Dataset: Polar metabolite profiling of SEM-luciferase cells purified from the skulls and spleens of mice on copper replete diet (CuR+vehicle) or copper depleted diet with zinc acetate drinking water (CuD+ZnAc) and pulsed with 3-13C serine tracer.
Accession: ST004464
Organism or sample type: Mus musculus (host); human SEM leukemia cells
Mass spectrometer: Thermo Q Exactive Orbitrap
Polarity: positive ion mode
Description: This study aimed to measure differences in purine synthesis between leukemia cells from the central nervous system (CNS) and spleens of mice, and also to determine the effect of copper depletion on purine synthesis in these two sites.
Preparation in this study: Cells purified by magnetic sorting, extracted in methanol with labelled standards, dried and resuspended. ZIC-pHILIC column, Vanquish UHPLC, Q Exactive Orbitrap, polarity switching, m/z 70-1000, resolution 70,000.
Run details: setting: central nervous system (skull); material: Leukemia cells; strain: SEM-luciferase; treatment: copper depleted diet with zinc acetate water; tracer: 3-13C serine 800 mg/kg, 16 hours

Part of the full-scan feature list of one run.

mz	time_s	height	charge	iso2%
188.127	241	1.0e5	-	-
125.070	243	5.7e5	-	-
180.101	243	1.7e5	-	-
354.988	243	1.6e5	-	-
380.318	243	1.5e5	-	-
796.510	243	1.3e5	-	-
419.090	243	1.2e5	-	-
384.291	243	1.1e5	-	-
120.076	244	2.7e5	-	-
396.957	244	2.3e5	-	-
238.085	244	1.5e5	-	-
489.331	244	1.1e5	-	-
417.974	245	3.0e5	-	-
201.086	245	2.9e5	-	-
168.065	245	1.8e5	-	-
89.997	246	9.3e5	-	-
89.995	246	7.6e5	-	-
813.943	246	7.2e5	1	-
148.096	246	3.9e5	-	-
90.108	246	2.6e5	-	-
90.107	246	2.1e5	-	-
414.208	246	1.9e5	-	-
136.111	246	1.6e5	-	-
173.132	246	1.3e5	-	-
172.096	246	9.8e4	-	-
98.071	247	3.2e5	-	-
290.259	247	1.2e5	-	-
251.179	248	1.2e5	-	-
120.065	249	1.3e6	-	-
204.110	249	4.7e5	-	-
483.378	249	1.3e5	-	-
126.066	251	1.0e5	-	-
103.500	252	1.7e5	-	-
85.028	253	5.3e5	-	-
142.062	253	2.3e5	-	-
414.028	253	1.8e5	-	-
414.020	254	3.5e5	-	-
132.096	254	2.7e5	-	-
158.096	254	2.2e5	-	-
414.012	255	9.2e5	-	-
256.257	255	2.9e5	-	-
413.761	255	1.7e5	-	-
166.095	255	1.4e5	-	-
178.158	255	1.2e5	-	-
121.028	256	1.1e5	-	-
85.028	258	5.9e5	-	-
171.076	258	4.7e5	-	-
719.543	258	1.6e5	-	-
682.453	258	1.4e5	-	-
424.340	259	1.7e5	-	-
90.217	259	1.4e5	-	-
395.973	260	1.7e5	-	-
115.086	260	1.5e5	-	-
156.101	260	1.0e5	-	-
199.983	260	1.0e5	-	-
119.089	261	1.1e6	-	-
204.134	261	4.1e5	-	-
162.112	261	1.7e5	-	-
186.148	261	1.6e5	-	-
238.085	261	1.6e5	-	-
152.070	261	1.5e5	-	-
132.065	261	1.5e5	-	-
297.231	261	1.4e5	-	-
745.559	261	1.3e5	-	-
356.263	261	1.2e5	-	-
138.115	262	8.2e5	-	-
85.028	262	6.5e5	-	-
173.128	262	3.7e5	-	-
133.098	262	2.5e5	-	-
138.121	262	2.5e5	-	-
186.112	262	1.9e5	-	-
182.190	262	1.5e5	-	-
136.075	262	1.3e5	-	-
144.101	263	9.9e5	-	-
528.040	263	8.4e5	1	-
173.091	263	7.4e5	-	-
205.119	263	4.2e5	-	-
398.955	263	4.0e5	-	-
144.065	263	3.3e5	-	-
182.080	263	2.0e5	-	-
256.221	263	2.0e5	-	-
277.018	263	1.3e5	-	-
807.541	263	1.3e5	-	-
202.070	264	8.3e5	-	-
209.090	264	7.7e5	-	-
141.065	264	3.6e5	-	-
192.065	264	2.7e5	-	-
213.121	264	2.5e5	-	-
102.091	264	2.0e5	-	-
142.049	264	1.8e5	-	-
217.115	264	1.4e5	-	-
355.323	264	1.3e5	-	-
146.059	264	1.1e5	-	-
204.129	266	8.2e5	-	-
132.106	266	3.7e5	-	-
204.044	266	2.5e5	-	-
214.069	266	1.8e5	-	-
112.039	266	1.6e5	-	-
132.142	266	1.4e5	-	-
132.097	267	4.0e5	-	-
134.106	267	3.1e5	-	-
204.201	267	2.4e5	-	-
324.275	267	1.7e5	-	-
156.138	267	1.2e5	-	-
201.051	268	5.7e5	-	-
205.118	268	5.5e5	-	-
150.026	268	3.2e5	-	-
345.070	268	3.0e5	-	-
234.144	268	1.4e5	-	-
445.309	268	1.4e5	-	-
142.086	268	1.3e5	-	-
192.086	269	8.8e5	-	-
255.037	269	8.1e5	-	-
271.030	269	3.3e5	-	-
227.099	269	2.6e5	-	-
171.185	269	2.5e5	-	-
245.188	269	1.6e5	-	-
366.986	269	1.5e5	-	-
266.080	269	1.4e5	-	-
162.075	270	8.9e5	-	-
436.906	270	3.0e5	-	-
167.081	270	2.3e5	-	-
90.657	270	1.3e5	-	-
337.017	271	1.1e6	1	-
420.933	271	6.9e5	-	-
228.095	271	5.3e5	-	-
753.529	271	3.5e5	-	-
745.523	271	2.8e5	-	-
696.987	271	2.7e5	-	-
798.601	271	2.2e5	-	-
461.181	271	2.0e5	-	-
492.956	271	1.9e5	-	-
381.151	271	1.7e5	-	-
174.075	271	1.3e5	-	-
362.141	271	1.2e5	-	-
76.075	272	7.7e5	-	-
102.054	272	7.2e5	-	-
204.113	272	6.7e5	-	-
364.971	272	3.5e5	-	-
283.028	272	3.2e5	-	-
177.057	272	2.5e5	-	-
136.021	272	2.4e5	-	-
155.081	272	2.0e5	-	-
137.081	272	2.0e5	-	-
193.001	272	1.9e5	-	-
832.875	272	1.9e5	-	-
420.127	272	1.8e5	-	-
156.076	272	1.8e5	-	-
143.081	272	1.6e5	-	-
203.102	272	1.6e5	-	-
258.162	272	1.5e5	-	-
87.623	272	1.5e5	-	-
830.426	274	3.2e5	1	-
350.994	274	3.1e5	-	-
267.076	274	2.6e5	-	-
403.096	274	1.9e5	-	-
658.475	274	1.8e5	-	-
358.351	274	1.6e5	-	-
182.190	274	1.6e5	-	-
111.055	274	1.6e5	-	-
242.207	274	1.5e5	-	-
284.089	274	1.3e5	-	-
118.120	275	1.3e6	-	-
248.143	275	9.1e5	-	-
194.084	275	6.2e5	-	-
818.899	275	3.2e5	-	-
319.006	275	2.9e5	-	-
520.299	276	6.2e5	-	-
560.012	276	5.8e5	-	-
830.876	276	5.4e5	-	-
193.154	276	4.5e5	-	-
90.547	276	4.1e5	-	-
136.039	276	3.4e5	-	-
90.546	276	3.4e5	-	-
168.011	276	3.2e5	-	-
614.449	276	2.5e5	-	-
227.136	276	2.5e5	-	-
648.345	276	2.5e5	-	-
852.860	276	2.3e5	-	-
451.910	276	2.2e5	-	-
251.179	276	2.0e5	-	-
354.971	276	1.9e5	-	-
752.374	276	1.5e5	-	-
163.147	276	1.4e5	-	-
350.141	276	1.2e5	-	-
491.954	277	5.8e5	-	-
161.037	277	3.6e5	-	-
120.086	277	2.7e5	-	-
770.533	277	1.9e5	-	-
187.180	277	1.8e5	-	-
192.137	277	1.7e5	-	-
90.658	277	1.7e5	-	-
432.255	278	6.9e5	-	-
118.099	278	5.9e5	-	-
85.076	278	3.9e5	-	-
269.080	278	2.5e5	-	-
565.328	278	1.8e5	-	-
796.510	278	1.5e5	-	-
817.901	279	9.3e5	-	-
476.277	279	6.1e5	-	-
